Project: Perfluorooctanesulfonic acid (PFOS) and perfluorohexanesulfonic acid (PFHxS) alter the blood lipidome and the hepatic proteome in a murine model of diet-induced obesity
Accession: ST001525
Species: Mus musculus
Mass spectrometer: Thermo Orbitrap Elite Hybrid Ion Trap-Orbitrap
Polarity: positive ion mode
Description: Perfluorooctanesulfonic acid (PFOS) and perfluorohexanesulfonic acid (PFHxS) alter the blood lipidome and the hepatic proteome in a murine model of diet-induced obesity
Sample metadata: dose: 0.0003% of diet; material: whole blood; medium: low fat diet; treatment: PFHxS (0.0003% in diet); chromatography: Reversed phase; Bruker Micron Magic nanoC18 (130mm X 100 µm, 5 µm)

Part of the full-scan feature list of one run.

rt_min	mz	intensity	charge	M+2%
33.56	567.047	1.7e3	-	-
33.56	413.058	1.6e3	-	-
33.56	385.235	1.6e3	-	-
33.56	503.318	1.4e3	-	-
33.56	614.386	1.1e3	2	-
33.56	387.097	1.1e3	-	-
33.56	622.900	1.0e3	-	-
33.56	451.230	1.0e3	-	-
33.56	561.338	9.2e2	-	-
33.56	366.139	9.2e2	-	-
33.56	366.197	8.7e2	-	-
33.56	447.345	8.4e2	-	-
33.56	517.066	7.4e2	-	-
33.60	413.096	7.6e3	-	-
33.60	351.178	4.6e3	1	-
33.60	547.057	2.5e3	1	-
33.60	365.157	2.0e3	-	-
33.60	373.139	1.7e3	-	-
33.60	375.178	1.5e3	-	-
33.60	427.088	1.2e3	-	-
33.60	355.245	1.1e3	-	-
33.60	700.431	1.1e3	-	-
33.60	483.152	1.0e3	-	-
33.60	566.070	9.7e2	-	-
33.60	381.152	9.4e2	-	-
33.60	539.145	9.1e2	-	-
33.60	517.228	8.1e2	-	-
33.60	483.133	7.3e2	-	-
33.63	399.021	1.0e4	1	-
33.63	401.036	4.8e3	1	-
33.63	475.018	4.4e3	1	22
33.63	470.099	2.5e3	-	-
33.63	409.220	2.0e3	-	-
33.63	689.441	1.5e3	-	-
33.63	369.225	1.2e3	-	-
33.63	627.244	1.2e3	-	-
33.63	359.182	1.1e3	-	-
33.63	449.251	8.8e2	-	-
33.63	630.381	8.6e2	-	-
33.63	427.230	8.3e2	-	-
33.66	361.031	2.3e3	-	-
33.66	353.194	1.9e3	-	-
33.66	536.333	1.7e3	-	-
33.66	363.214	1.7e3	-	-
33.66	397.183	1.6e3	-	-
33.66	405.188	1.5e3	-	-
33.66	655.381	1.0e3	-	-
33.66	417.225	9.3e2	-	-
33.66	643.238	8.1e2	-	-
33.66	350.251	7.2e2	-	-
33.68	353.157	1.4e3	-	-
33.68	600.328	1.4e3	-	-
33.68	423.148	8.3e2	-	-
33.72	455.225	7.3e3	-	-
33.72	387.155	5.7e3	-	-
33.72	503.133	2.9e3	1	-
33.72	373.220	2.0e3	-	-
33.72	636.399	1.5e3	-	-
33.72	742.493	1.4e3	-	-
33.72	373.199	1.3e3	-	-
33.72	577.332	1.3e3	-	-
33.72	363.141	1.2e3	-	-
33.72	538.217	9.7e2	-	-
33.72	443.047	8.7e2	-	-
33.77	416.051	1.2e4	-	-
33.77	362.024	4.1e3	-	-
33.77	381.261	2.5e3	-	-
33.77	413.168	2.0e3	-	-
33.77	493.047	2.0e3	-	-
33.77	361.162	1.8e3	-	-
33.77	405.225	1.6e3	-	-
33.77	433.065	1.0e3	-	-
33.77	697.953	8.8e2	-	-
33.77	569.313	8.6e2	-	-
33.77	401.287	8.0e2	-	-
33.83	417.049	7.7e3	1	-
33.83	369.126	2.0e3	-	-
33.83	382.044	1.2e3	-	-
33.83	419.240	1.2e3	-	-
33.83	426.218	8.6e2	-	-
33.83	409.256	8.1e2	-	-
33.83	600.886	8.1e2	-	-
33.83	831.549	6.9e2	-	-
33.89	492.050	3.4e3	-	-
33.89	457.128	3.1e3	-	-
33.89	381.188	2.3e3	-	-
33.89	421.329	2.0e3	-	-
33.89	433.047	1.9e3	-	-
33.89	371.316	1.9e3	-	-
33.89	407.204	1.7e3	-	-
33.89	359.218	1.6e3	-	-
33.89	590.308	1.3e3	-	-
33.89	416.069	1.3e3	-	-
33.89	474.076	1.2e3	-	-
33.89	532.117	9.3e2	-	-
33.89	365.266	8.9e2	-	-
33.89	547.076	8.8e2	-	-
33.89	350.166	8.7e2	-	-
33.89	681.441	8.6e2	-	-
33.89	400.342	8.3e2	-	-
33.91	425.287	1.2e4	-	-
33.91	373.081	4.1e3	1	-
33.91	560.333	2.4e3	-	-
33.91	383.156	2.4e3	-	-
33.91	365.105	1.9e3	-	-
33.91	353.146	1.9e3	-	-
33.91	373.105	1.8e3	-	-
33.91	536.201	1.8e3	-	-
33.91	395.204	1.5e3	-	-
33.91	395.168	1.4e3	-	-
33.91	389.193	1.3e3	-	-
33.91	382.100	1.3e3	-	-
33.91	652.394	1.2e3	-	-
33.91	371.183	1.1e3	-	-
33.91	383.168	1.1e3	-	-
33.91	507.083	1.1e3	-	-
33.91	385.220	1.0e3	-	-
33.91	698.468	9.3e2	-	-
33.91	678.418	9.1e2	-	-
33.96	418.995	8.4e3	-	-
33.96	351.214	4.0e3	-	-
33.96	365.193	3.8e3	-	-
33.96	363.022	1.9e3	-	-
33.96	415.232	1.9e3	-	-
33.96	423.236	1.8e3	-	-
33.96	393.189	1.4e3	-	-
33.96	398.078	1.4e3	-	-
33.96	618.154	1.3e3	-	-
33.96	721.942	1.2e3	-	-
33.96	622.898	1.1e3	-	-
33.96	480.309	9.4e2	-	-
33.96	395.099	8.7e2	-	-
33.96	517.065	7.6e2	-	-
33.96	697.452	7.5e2	-	-
34.02	353.173	1.1e4	-	-
34.02	389.251	8.8e3	1	-
34.02	537.148	3.0e3	-	-
34.02	457.044	1.7e3	-	-
34.02	369.188	1.7e3	-	-
34.02	400.254	1.2e3	-	-
34.02	418.015	8.1e2	-	-
34.05	367.136	1.2e4	-	-
34.05	381.101	6.6e3	-	-
34.05	365.136	3.4e3	-	-
34.05	359.240	3.1e3	-	-
34.05	395.259	2.5e3	-	-
34.05	423.199	1.2e3	-	-
34.05	724.952	1.1e3	-	-
34.05	459.024	1.1e3	-	-
34.05	399.075	1.0e3	-	-
34.13	375.155	1.0e4	-	-
34.13	374.113	6.4e3	-	-
34.13	438.196	4.0e3	-	-
34.13	425.214	3.9e3	-	-
34.13	353.230	3.7e3	-	-
34.13	401.159	3.4e3	-	-
34.13	552.329	3.0e3	-	-
34.13	426.291	2.9e3	-	-
34.13	352.267	2.6e3	-	-
34.13	391.209	2.4e3	-	-
34.13	390.275	2.2e3	-	-
34.13	407.240	1.6e3	-	-
34.13	367.085	1.5e3	-	-
34.13	358.048	1.3e3	-	-
34.13	699.929	1.3e3	-	-
34.13	385.292	1.2e3	-	-
34.13	471.219	1.2e3	-	-
34.13	584.334	1.1e3	-	-
34.13	517.101	9.3e2	-	-
34.13	515.086	9.3e2	-	-
34.13	443.031	9.2e2	-	-
34.13	433.256	9.0e2	-	-
34.20	501.077	1.2e4	1	-
34.20	389.112	9.7e3	1	15
34.20	393.014	9.1e3	-	-
34.20	480.157	8.9e3	1	21
34.20	447.099	7.0e3	-	-
34.20	353.040	6.8e3	1	-
34.20	473.039	6.6e3	1	-
34.20	353.100	5.6e3	-	-
34.20	397.078	5.4e3	-	-
34.20	615.177	5.1e3	-	-
34.20	375.097	4.3e3	-	-
34.20	427.059	3.2e3	-	-
34.20	396.976	2.1e3	-	-
34.20	459.078	1.9e3	-	-
34.20	399.006	1.8e3	-	-
34.20	517.048	1.8e3	-	-
34.20	420.992	1.6e3	-	-
34.20	393.225	1.6e3	-	-
34.20	362.326	1.6e3	-	-
34.20	359.159	1.5e3	-	-
34.20	397.275	1.5e3	-	-
34.20	425.127	1.2e3	-	-
34.20	456.120	1.1e3	-	-
34.20	352.981	1.1e3	-	-
34.26	435.235	4.8e3	-	-
34.26	371.240	4.0e3	-	-
34.26	361.234	2.6e3	-	-
34.26	361.198	2.4e3	-	-
